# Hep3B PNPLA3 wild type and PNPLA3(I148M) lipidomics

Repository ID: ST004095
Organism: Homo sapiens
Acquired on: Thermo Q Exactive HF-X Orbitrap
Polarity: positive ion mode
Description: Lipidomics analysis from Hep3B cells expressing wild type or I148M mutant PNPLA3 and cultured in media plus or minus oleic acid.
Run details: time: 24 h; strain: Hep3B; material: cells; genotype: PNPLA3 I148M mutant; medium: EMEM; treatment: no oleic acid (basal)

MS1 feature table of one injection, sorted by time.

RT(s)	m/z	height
1017	1076.7884	7.3e5
1017	1081.3076	5.1e5
1018	828.6471	3.1e6
1018	636.6285	1.5e6
1018	892.6799	6.6e5
1018	800.6517	6.3e5
1023	876.6464	3.9e6
1025	856.7340	4.9e5
1026	1367.9136	3.4e6
1026	1384.9406	2.0e6
1026	654.6379	1.0e6
1026	1389.8948	7.5e5
1026	773.6556	5.3e5
1026	780.6256	5.2e5
1027	692.6660	6.5e6
1027	686.5849	2.1e6
1027	1318.2329	1.7e6
1027	863.6979	1.2e6
1027	612.6077	1.1e6
1027	876.6864	9.5e5
1028	661.6117	6.5e5
1028	986.8824	5.3e5
1028	383.3305	2.1e6
1028	824.6135	9.2e5
1029	1180.8292	1.7e6
1034	662.6439	1.6e6
1034	644.6340	1.2e6
1034	727.5632	6.9e5
1035	624.6281	1.1e6
1037	776.6526	2.1e6
1037	870.6938	4.3e6
1037	844.6790	4.3e6
1037	874.6537	3.4e6
1037	650.6429	1.0e6
1037	847.6778	9.8e5
1038	839.6876	2.6e6
1038	918.6921	7.6e5
1038	815.8165	5.5e5
1039	905.6701	8.2e5
1039	821.7086	6.0e5
